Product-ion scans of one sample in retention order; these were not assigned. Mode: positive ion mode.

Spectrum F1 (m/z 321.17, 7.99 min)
157.1019,"38"
197.1329,"36"
201.1275,"44"
229.1228,"42"
243.1384,"48"
257.1543,"37"
261.1484,"40"
289.2276,"51"
303.1595,"56"
321.1693,"100"

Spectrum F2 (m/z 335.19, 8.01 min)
117.0549,"66"
119.0858,"42"
215.1074,"48"
243.1388,"48"
257.1177,"42"
257.1542,"60"
303.1235,"49"
303.1598,"45"
317.1752,"71"
335.1866,"100"

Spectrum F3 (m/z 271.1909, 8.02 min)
81.0702,"26"
85.1015,"30"
95.0857,"24"
113.0963,"38"
129.0548,"25"
141.0912,"14"
177.1277,"20"
193.1591,"32"
221.1542,"100"
271.1888,"31"

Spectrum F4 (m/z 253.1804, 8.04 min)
97.0287,"48"
119.0859,"14"
123.0807,"44"
133.1014,"14"
151.0757,"100"
159.1173,"16"
175.1122,"15"
193.1228,"13"
221.1182,"31"
221.1537,"22"

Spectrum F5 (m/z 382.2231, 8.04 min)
117.0549,"10"
147.1172,"9"
195.1384,"9"
273.1852,"17"
291.1954,"19"
301.1798,"25"
305.1386,"9"
319.1903,"19"
347.1864,"100"
365.1974,"51"

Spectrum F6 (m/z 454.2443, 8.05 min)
89.0601,"70"
105.0703,"72"
119.0860,"52"
327.1601,"56"
341.1761,"71"
359.1525,"54"
359.1872,"88"
387.1847,"74"
405.1993,"71"
419.2143,"100"

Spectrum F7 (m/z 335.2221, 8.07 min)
95.0858,"34"
171.1172,"40"
173.1329,"49"
219.1387,"34"
243.1384,"54"
299.2010,"46"
305.2115,"54"
317.1756,"37"
317.2120,"100"
335.2225,"52"

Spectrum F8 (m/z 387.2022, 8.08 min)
83.0494,"20"
111.0443,"98"
115.0756,"21"
129.0548,"30"
143.0706,"20"
161.0812,"11"
169.0863,"21"
201.1125,"100"
227.1282,"11"
387.2023,"21"

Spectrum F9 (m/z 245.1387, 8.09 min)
83.0494,"25"
95.0857,"8"
101.0599,"48"
111.0443,"100"
129.0548,"52"
139.1120,"9"
147.0654,"13"
169.0863,"17"
187.0968,"28"
245.1380,"61"

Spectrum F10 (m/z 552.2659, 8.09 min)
87.0443,"33"
105.0550,"5"
155.0707,"100"
173.0815,"24"
191.0918,"10"
241.1078,"12"
259.1179,"24"
277.1288,"10"
345.1552,"12"
363.1655,"6"

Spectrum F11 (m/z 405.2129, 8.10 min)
83.0494,"9"
101.0599,"9"
111.0442,"61"
115.0755,"12"
129.0548,"24"
143.0705,"13"
169.0863,"13"
187.0968,"13"
201.1124,"100"
245.1387,"44"

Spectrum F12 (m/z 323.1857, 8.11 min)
105.0701,"7"
119.0858,"7"
145.1015,"10"
157.1016,"7"
189.0912,"7"
227.1434,"11"
231.1385,"7"
245.1540,"48"
255.1384,"29"
273.1488,"100"

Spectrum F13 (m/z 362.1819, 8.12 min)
87.0443,"14"
124.0871,"2"
143.0706,"4"
155.0707,"100"
173.0816,"10"
241.1075,"11"
259.1180,"16"
299.1640,"2"
327.1557,"2"
345.1554,"16"

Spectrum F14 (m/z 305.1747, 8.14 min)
157.1015,"35"
171.1172,"32"
185.0964,"40"
227.1079,"35"
245.1171,"36"
245.1546,"39"
259.1692,"38"
273.1491,"32"
287.1643,"58"
305.1741,"100"

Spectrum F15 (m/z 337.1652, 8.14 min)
119.0858,"59"
157.1018,"52"
171.1173,"57"
217.1226,"61"
227.1075,"52"
245.1174,"50"
259.1337,"73"
277.1444,"47"
305.1386,"53"
337.1636,"100"

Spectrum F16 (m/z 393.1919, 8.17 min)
171.1171,"37"
213.1280,"36"
227.1432,"34"
269.1543,"44"
297.1491,"44"
315.1596,"50"
343.1544,"34"
361.1653,"45"
375.1807,"41"
393.1909,"100"

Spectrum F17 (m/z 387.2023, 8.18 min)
83.0494,"19"
111.0443,"93"
115.0756,"20"
129.0548,"29"
143.0706,"20"
161.0812,"11"
169.0863,"20"
201.1125,"100"
227.1283,"12"
387.2019,"27"

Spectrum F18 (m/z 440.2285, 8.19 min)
299.1643,"47"
313.1442,"63"
327.1598,"65"
331.1543,"47"
345.1703,"93"
363.1815,"50"
373.1657,"94"
391.1779,"100"
405.1914,"84"
423.2071,"69"

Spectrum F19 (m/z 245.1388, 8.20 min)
83.0495,"22"
85.0287,"5"
95.0858,"7"
101.0600,"52"
111.0443,"100"
129.0549,"54"
147.0655,"15"
169.0864,"18"
187.0970,"32"
245.1385,"66"

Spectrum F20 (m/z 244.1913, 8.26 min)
81.0701,"7"
83.0857,"9"
93.0700,"7"
107.0856,"6"
149.1327,"31"
159.1171,"6"
166.1593,"23"
167.1432,"15"
194.1541,"6"
212.1647,"100"

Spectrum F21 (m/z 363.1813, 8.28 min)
95.0858,"28"
157.1018,"29"
225.1283,"33"
243.1382,"33"
257.1543,"30"
271.1337,"29"
285.1490,"48"
303.1594,"33"
345.1704,"46"
363.1805,"100"

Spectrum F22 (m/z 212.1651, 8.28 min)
81.0702,"22"
83.0859,"31"
93.0701,"22"
107.0858,"20"
121.1014,"13"
149.1329,"62"
166.1595,"88"
167.1435,"21"
184.1700,"13"
212.1651,"100"

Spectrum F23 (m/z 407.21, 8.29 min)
199.1114,"33"
227.1085,"34"
297.1489,"39"
311.1647,"33"
329.1756,"42"
357.1704,"38"
375.1372,"32"
375.1863,"36"
389.1992,"32"
407.2080,"100"

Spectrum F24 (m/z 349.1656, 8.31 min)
145.1017,"31"
211.1133,"33"
229.1230,"37"
243.1381,"34"
271.1337,"41"
271.1701,"39"
289.1447,"32"
317.1388,"36"
331.1913,"42"
349.1642,"100"

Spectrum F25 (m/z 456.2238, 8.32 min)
283.1336,"43"
329.1388,"59"
343.1573,"44"
343.1874,"43"
347.1491,"46"
361.1649,"66"
375.1828,"45"
389.1561,"65"
407.1678,"100"
421.1797,"61"

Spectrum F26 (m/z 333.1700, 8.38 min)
95.0857,"37"
107.0857,"33"
119.0858,"31"
133.1013,"40"
259.1075,"44"
273.1492,"36"
301.1168,"56"
315.1592,"37"
315.1962,"32"
333.1693,"100"

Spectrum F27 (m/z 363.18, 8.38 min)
157.1014,"32"
159.1177,"34"
225.1286,"35"
243.1382,"32"
257.1542,"34"
271.1335,"32"
285.1488,"47"
331.1545,"44"
345.1698,"47"
363.1826,"100"

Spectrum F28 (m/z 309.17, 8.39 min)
83.0858,"100"
111.0807,"76"
129.0912,"42"
143.1070,"100"
149.0237,"65"
203.1071,"27"
217.1228,"25"
231.1382,"30"
277.1443,"28"
309.1696,"40"

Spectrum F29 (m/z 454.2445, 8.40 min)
119.0856,"51"
299.1642,"44"
327.1601,"50"
341.1754,"52"
345.1701,"46"
359.1860,"60"
387.1841,"67"
405.1528,"43"
405.1971,"100"
419.2105,"68"

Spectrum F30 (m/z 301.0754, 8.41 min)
95.0856,"33"
107.0858,"31"
133.1014,"30"
145.1015,"43"
191.1076,"31"
241.1233,"43"
255.1393,"33"
283.1338,"32"
283.1700,"33"
301.0763,"100"

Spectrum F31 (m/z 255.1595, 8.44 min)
88.0218,"6"
95.0857,"6"
109.1014,"17"
137.0964,"6"
139.0756,"13"
149.1329,"11"
151.1484,"10"
167.1435,"8"
195.1384,"100"
255.1600,"9"

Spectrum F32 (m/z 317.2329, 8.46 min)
95.0858,"60"
107.0858,"72"
119.0860,"69"
133.1014,"78"
183.1166,"57"
197.1327,"60"
207.1016,"58"
257.1539,"74"
271.1699,"69"
299.1644,"100"

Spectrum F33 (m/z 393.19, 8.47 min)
107.0861,"29"
171.1172,"30"
213.1275,"29"
297.1485,"32"
301.1436,"35"
315.1594,"44"
319.1546,"51"
343.1546,"33"
375.1802,"34"
393.1890,"100"

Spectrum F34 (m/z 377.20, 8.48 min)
119.0858,"38"
157.1019,"35"
257.1548,"35"
281.1542,"36"
285.1490,"39"
299.1646,"59"
327.1593,"43"
345.1707,"49"
359.1858,"64"
377.1959,"100"

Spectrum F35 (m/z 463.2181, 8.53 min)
87.0443,"61"
101.0600,"28"
119.0706,"29"
155.0707,"100"
173.0815,"27"
187.0965,"7"
205.1071,"17"
259.1168,"9"
291.1451,"7"
447.3498,"9"

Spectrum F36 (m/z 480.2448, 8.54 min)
87.0443,"42"
101.0599,"19"
119.0705,"22"
155.0706,"100"
173.0812,"26"
187.0968,"6"
205.1075,"19"
241.1071,"10"
259.1178,"22"
291.1439,"18"

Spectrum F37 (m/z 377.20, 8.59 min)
133.1014,"27"
145.1014,"25"
239.1435,"26"
267.1384,"28"
281.1540,"31"
299.1646,"42"
327.1598,"35"
345.1705,"37"
359.1866,"35"
377.1963,"100"

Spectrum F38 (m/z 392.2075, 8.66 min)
119.0859,"3"
135.0807,"14"
147.0811,"4"
197.1327,"5"
207.1021,"100"
209.1176,"24"
297.1497,"5"
329.1765,"4"
357.1689,"5"
375.1803,"11"

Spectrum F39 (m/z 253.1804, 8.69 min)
95.0857,"40"
119.0858,"43"
121.1014,"38"
133.1015,"52"
147.1172,"34"
175.1486,"67"
179.1069,"38"
217.1591,"87"
221.1181,"32"
235.1697,"100"

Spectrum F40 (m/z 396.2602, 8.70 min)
89.0599,"13"
99.0443,"19"
101.0599,"19"
101.0963,"3"
129.0548,"22"
145.1226,"14"
173.0812,"100"
177.1126,"1"
189.1489,"2"
291.1441,"3"

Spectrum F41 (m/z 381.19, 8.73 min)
107.0859,"40"
121.1016,"38"
133.1018,"38"
145.1013,"36"
159.1178,"36"
197.1332,"37"
243.1396,"43"
331.1544,"41"
349.1664,"37"
381.1861,"100"

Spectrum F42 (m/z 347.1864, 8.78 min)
95.0859,"28"
157.1016,"31"
227.1080,"31"
255.1383,"27"
269.1541,"39"
287.1283,"29"
287.1648,"29"
315.1597,"39"
329.1756,"46"
347.1857,"100"

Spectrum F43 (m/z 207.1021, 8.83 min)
87.0443,"30"
105.0702,"18"
119.0858,"25"
121.0651,"100"
133.1016,"27"
147.0807,"23"
147.1171,"34"
161.1329,"16"
175.0758,"20"
207.1014,"26"

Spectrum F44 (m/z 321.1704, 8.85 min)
159.1172,"18"
187.1121,"22"
201.1280,"19"
215.1075,"20"
229.1232,"23"
243.1382,"19"
261.1491,"25"
289.1434,"30"
303.1593,"20"
321.1701,"100"

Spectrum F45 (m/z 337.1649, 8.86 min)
107.0859,"41"
109.1014,"42"
119.0856,"43"
145.1016,"42"
157.1014,"49"
159.1171,"49"
171.1174,"45"
197.1329,"44"
199.1119,"41"
337.1635,"100"

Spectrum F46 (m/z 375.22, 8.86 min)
131.0858,"80"
143.0859,"79"
145.1016,"88"
173.0966,"81"
187.1120,"84"
297.1488,"81"
311.1643,"71"
315.1591,"73"
357.1698,"74"
375.2178,"100"

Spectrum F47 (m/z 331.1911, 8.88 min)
107.0857,"32"
115.0394,"35"
171.1174,"29"
197.1335,"29"
225.1285,"30"
271.1341,"31"
271.1692,"29"
285.1857,"39"
313.1800,"58"
331.1911,"100"

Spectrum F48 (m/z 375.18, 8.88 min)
157.1014,"21"
209.1330,"17"
242.9796,"26"
255.1387,"21"
297.1487,"25"
315.1594,"22"
343.1541,"24"
357.1705,"21"
357.2089,"23"
375.1789,"100"

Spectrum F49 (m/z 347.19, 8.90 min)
81.0703,"34"
95.0859,"47"
145.1014,"36"
255.1384,"36"
269.1541,"41"
287.1646,"39"
301.1805,"37"
315.1595,"45"
329.1751,"58"
347.1857,"100"

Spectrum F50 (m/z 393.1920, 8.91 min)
119.0855,"18"
185.1324,"15"
213.1275,"14"
241.1233,"15"
255.1386,"19"
283.1330,"16"
315.1596,"23"
343.1544,"19"
361.1648,"17"
393.1893,"100"

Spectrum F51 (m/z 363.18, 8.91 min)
107.0859,"27"
119.0861,"27"
225.1285,"31"
243.1384,"32"
257.1546,"30"
271.1343,"26"
285.1495,"43"
303.1599,"33"
331.1550,"39"
363.1792,"100"

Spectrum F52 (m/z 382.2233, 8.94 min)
259.1692,"27"
269.1536,"33"
287.1646,"64"
301.1798,"32"
305.1757,"27"
315.1592,"44"
319.1911,"34"
333.1706,"82"
347.1862,"100"
365.1976,"73"

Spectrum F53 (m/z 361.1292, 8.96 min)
105.0338,"100"
129.0549,"5"
137.0237,"8"
149.0602,"11"
175.0394,"14"
193.0500,"18"
215.0708,"10"
251.0918,"9"
253.0865,"23"
361.1281,"11"

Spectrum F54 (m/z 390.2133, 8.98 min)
83.0494,"10"
101.0599,"18"
111.0442,"60"
129.0548,"24"
147.0654,"6"
169.0863,"19"
187.0968,"100"
227.1283,"12"
245.1387,"8"
373.1866,"73"

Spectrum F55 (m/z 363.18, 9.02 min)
119.0856,"37"
171.1166,"35"
243.1389,"43"
271.1332,"35"
285.1492,"44"
303.1594,"39"
331.1542,"37"
345.1696,"41"
345.2074,"36"
363.1788,"100"

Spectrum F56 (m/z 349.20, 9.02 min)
121.1014,"52"
157.1017,"51"
163.1123,"54"
171.1174,"55"
229.1227,"55"
271.1333,"65"
271.1682,"54"
317.1754,"54"
331.1913,"67"
349.2013,"100"

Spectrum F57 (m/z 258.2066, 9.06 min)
81.0700,"14"
83.0856,"10"
95.0855,"12"
107.0855,"12"
121.1011,"9"
163.1482,"28"
173.1325,"11"
180.1747,"31"
181.1586,"13"
226.1802,"100"

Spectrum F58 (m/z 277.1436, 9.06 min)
165.0914,"29"
171.1383,"22"
189.0914,"28"
203.1069,"25"
215.1073,"25"
217.1229,"29"
231.1385,"100"
241.1227,"37"
259.1332,"70"
277.1436,"34"

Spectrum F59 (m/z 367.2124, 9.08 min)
95.0492,"2"
109.0651,"3"
115.0758,"3"
159.1176,"3"
161.0601,"50"
217.1228,"100"
251.0471,"43"
261.1487,"5"
271.1698,"2"
331.1901,"2"

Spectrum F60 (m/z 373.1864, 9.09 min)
83.0494,"15"
95.0857,"4"
101.0599,"24"
111.0442,"78"
129.0548,"22"
169.0863,"19"
187.0968,"100"
227.1283,"12"
245.1387,"6"
373.1866,"35"

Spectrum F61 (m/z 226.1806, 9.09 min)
81.0702,"26"
83.0858,"25"
93.0701,"11"
95.0857,"22"
97.1014,"16"
107.0858,"17"
121.1014,"16"
163.1485,"35"
180.1750,"74"
226.1807,"100"

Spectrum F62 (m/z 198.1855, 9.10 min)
81.0702,"32"
83.0858,"67"
95.0856,"23"
97.1014,"51"
100.0759,"21"
107.0856,"28"
114.0916,"23"
163.1485,"87"
181.1590,"48"
198.1856,"100"

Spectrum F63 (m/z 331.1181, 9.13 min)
85.0286,"23"
99.0442,"12"
105.0337,"22"
117.0548,"100"
137.0235,"8"
215.0706,"28"
221.0448,"5"
281.0810,"31"
299.0916,"15"
331.1176,"7"

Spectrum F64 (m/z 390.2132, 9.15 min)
83.0494,"9"
101.0600,"13"
111.0443,"47"
129.0548,"21"
147.0654,"5"
169.0863,"17"
187.0969,"97"
227.1280,"12"
245.1388,"9"
373.1866,"100"

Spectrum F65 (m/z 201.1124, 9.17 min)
83.0493,"20"
95.0856,"2"
97.0649,"11"
111.0442,"100"
115.0754,"41"
129.0547,"27"
143.0704,"18"
161.0810,"7"
169.0861,"4"
201.1123,"35"

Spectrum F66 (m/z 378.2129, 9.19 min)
83.0493,"3"
97.0650,"2"
111.0442,"27"
115.0755,"8"
129.0548,"3"
143.0705,"12"
161.0812,"2"
169.0863,"3"
201.1124,"100"

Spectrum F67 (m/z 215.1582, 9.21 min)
83.0857,"35"
88.0216,"24"
116.0529,"100"
142.0686,"10"
215.1580,"50"

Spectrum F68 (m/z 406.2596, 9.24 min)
90.0552,"79"
95.0855,"62"
99.0806,"68"
107.0857,"59"
109.0650,"100"
119.0857,"67"
145.1015,"60"
149.0963,"62"
371.1852,"69"
389.1969,"66"

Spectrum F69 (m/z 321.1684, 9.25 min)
133.1013,"18"
159.1172,"14"
173.1328,"16"
190.0943,"15"
201.1283,"17"
229.1228,"19"
243.1387,"17"
261.1494,"14"
289.1443,"16"
321.1681,"100"

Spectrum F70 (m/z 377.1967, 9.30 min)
95.0856,"31"
107.0856,"33"
119.0856,"31"
267.1385,"32"
285.1488,"48"
299.1644,"52"
327.1594,"34"
345.1700,"48"
359.1854,"38"
377.1942,"100"

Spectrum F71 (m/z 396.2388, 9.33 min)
135.0802,"16"
273.1854,"17"
283.1695,"20"
291.1955,"16"
301.1797,"36"
319.1909,"26"
329.1750,"30"
347.1859,"100"
361.2014,"38"
379.2135,"57"

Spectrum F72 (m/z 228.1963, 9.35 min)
81.0701,"43"
83.0857,"39"
95.0856,"100"
97.1013,"30"
109.1013,"65"
119.0856,"19"
133.1013,"23"
175.1483,"77"
193.1589,"32"
228.1961,"14"

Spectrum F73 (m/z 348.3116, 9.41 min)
88.0759,"8"
100.0758,"2"
102.0915,"2"
118.0864,"41"
144.1022,"6"
162.1128,"16"
313.1806,"2"
330.3005,"4"
331.1911,"2"
348.3125,"100"

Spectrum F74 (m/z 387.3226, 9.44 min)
81.0702,"8"
95.0857,"9"
111.0442,"13"
115.0868,"100"
116.0708,"9"
119.0858,"8"
187.0968,"9"
201.1125,"8"
351.3004,"10"
369.3150,"12"

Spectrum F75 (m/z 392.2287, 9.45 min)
83.0494,"6"
97.0650,"5"
111.0442,"50"
115.0755,"28"
129.0548,"23"
143.0705,"46"
161.0811,"49"
183.1019,"12"
215.1283,"100"
361.1870,"5"

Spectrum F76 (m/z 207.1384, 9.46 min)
85.0650,"48"
95.0493,"19"
105.0701,"12"
107.0857,"55"
121.1013,"12"
131.0857,"13"
147.1171,"27"
149.0964,"100"
189.1277,"14"
207.1383,"26"

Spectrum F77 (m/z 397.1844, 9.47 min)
81.0702,"9"
93.0700,"10"
95.0856,"11"
107.0856,"10"
109.1013,"9"
113.0962,"12"
121.1015,"10"
133.1012,"12"
379.3170,"10"
397.1841,"100"

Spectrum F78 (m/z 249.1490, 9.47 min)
119.0857,"25"
133.1013,"27"
147.0806,"16"
161.1327,"63"
171.1170,"35"
175.1120,"15"
189.0913,"25"
189.1276,"58"
217.1227,"44"
249.1487,"100"

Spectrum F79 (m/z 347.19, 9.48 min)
81.0702,"37"
95.0857,"39"
119.0857,"37"
171.1169,"36"
269.1538,"40"
287.1645,"35"
315.1592,"48"
329.1750,"46"
329.2877,"76"
347.1852,"100"

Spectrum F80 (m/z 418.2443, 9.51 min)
83.0493,"4"
101.0598,"19"
111.0442,"43"
129.0547,"54"
147.0654,"30"
183.1019,"26"
201.1123,"100"
255.1592,"5"
329.1597,"12"
401.2177,"27"

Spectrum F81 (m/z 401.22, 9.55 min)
81.0703,"50"
95.0859,"53"
101.0598,"52"
107.0859,"53"
111.0442,"84"
119.0856,"49"
129.0550,"80"
145.1016,"62"
183.1022,"50"
201.1125,"100"

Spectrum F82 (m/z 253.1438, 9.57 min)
95.0493,"5"
133.1014,"3"
137.0599,"30"
161.0963,"3"
165.0550,"3"
175.1120,"2"
179.1069,"100"
193.1225,"6"
221.1178,"18"
253.1434,"11"

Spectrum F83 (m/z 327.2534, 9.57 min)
81.0701,"38"
95.0856,"37"
113.0962,"40"
121.1013,"80"
139.1119,"77"
183.1382,"36"
217.1437,"39"
277.2163,"100"
295.2268,"39"
309.2425,"43"

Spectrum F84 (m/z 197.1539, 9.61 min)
81.0702,"9"
83.0858,"5"
95.0857,"14"
97.1014,"5"
109.0650,"8"
109.1014,"7"
123.0807,"14"
127.0756,"15"
151.1484,"7"
197.1539,"100"

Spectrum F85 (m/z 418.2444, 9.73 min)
83.0493,"5"
101.0598,"12"
111.0441,"36"
129.0547,"22"
147.0653,"7"
183.1018,"10"
201.1123,"81"
255.1592,"7"
273.1697,"9"
401.2175,"100"

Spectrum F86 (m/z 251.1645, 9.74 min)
107.0857,"12"
159.1172,"11"
173.1328,"22"
177.1279,"13"
191.1433,"20"
195.1020,"50"
205.1590,"16"
219.1384,"26"
233.1542,"18"
251.1653,"100"

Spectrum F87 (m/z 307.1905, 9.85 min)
95.0857,"55"
99.0806,"34"
119.0857,"35"
123.0806,"46"
161.1328,"38"
221.1540,"100"
229.1591,"35"
247.2060,"42"
275.1642,"41"
275.2001,"34"

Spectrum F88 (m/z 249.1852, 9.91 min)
133.1013,"15"
147.1170,"14"
163.1484,"13"
171.1171,"14"
175.1121,"14"
189.1279,"16"
189.1641,"13"
213.1641,"35"
231.1747,"24"
249.1852,"100"

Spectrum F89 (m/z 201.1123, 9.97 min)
83.0494,"21"
95.0856,"3"
97.0649,"12"
111.0442,"100"
115.0755,"42"
129.0547,"38"
143.0705,"17"
161.0811,"9"
169.0861,"4"
201.1121,"36"

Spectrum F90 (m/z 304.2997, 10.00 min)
91.0543,"50"
212.2375,"29"
304.2997,"100"

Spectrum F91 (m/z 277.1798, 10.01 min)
81.0702,"11"
109.0650,"6"
111.0442,"11"
137.0600,"100"
147.0443,"55"
165.0550,"71"
203.1071,"16"
203.1798,"7"
221.1176,"32"
231.1749,"8"

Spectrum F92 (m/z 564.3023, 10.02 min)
83.0494,"4"
111.0442,"27"
115.0756,"8"
129.0548,"6"
143.0705,"10"
161.0813,"4"
169.0863,"6"
201.1125,"100"
227.1280,"3"
387.2021,"22"

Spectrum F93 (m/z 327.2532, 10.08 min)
81.0701,"31"
85.1014,"75"
93.0700,"29"
95.0856,"57"
113.0962,"100"
121.1013,"61"
139.1119,"49"
183.1382,"30"
277.2163,"88"
309.2425,"37"

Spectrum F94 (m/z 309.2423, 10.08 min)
81.0701,"20"
93.0700,"17"
95.0856,"20"
107.0857,"21"
109.1013,"15"
121.1013,"16"
125.0962,"18"
165.1276,"23"
277.2161,"100"
309.2413,"71"

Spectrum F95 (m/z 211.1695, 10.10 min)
81.0702,"34"
83.0858,"27"
95.0857,"74"
109.0650,"28"
109.1014,"72"
123.0806,"37"
123.1170,"31"
127.0756,"56"
165.1641,"35"
211.1696,"100"

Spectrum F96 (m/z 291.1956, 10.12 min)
161.0963,"1"
203.1071,"1"
231.1385,"1"
233.1539,"4"
249.1852,"100"
259.1689,"1"
291.1971,"39"

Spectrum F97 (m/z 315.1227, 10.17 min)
101.0598,"100"
105.0336,"9"
137.0235,"3"
215.0705,"13"
283.0969,"5"
283.1681,"2"
297.1858,"1"
315.1246,"3"

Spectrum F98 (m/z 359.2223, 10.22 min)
81.0702,"59"
95.0857,"53"
105.0700,"100"
109.1013,"69"
119.0857,"54"
133.1013,"57"
145.1014,"85"
157.1015,"53"
243.1382,"89"
299.2002,"85"

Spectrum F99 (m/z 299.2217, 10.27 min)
83.0493,"17"
95.0856,"5"
101.0598,"53"
111.0441,"100"
129.0547,"63"
141.0910,"2"
147.0653,"27"
169.0861,"20"
187.0966,"19"
299.2219,"99"

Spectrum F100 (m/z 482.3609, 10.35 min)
86.0966,"11"
104.1071,"100"
125.0000,"7"
184.0736,"15"
482.3610,"18"

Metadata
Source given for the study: environmental samples
Mass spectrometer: Q Exactive
This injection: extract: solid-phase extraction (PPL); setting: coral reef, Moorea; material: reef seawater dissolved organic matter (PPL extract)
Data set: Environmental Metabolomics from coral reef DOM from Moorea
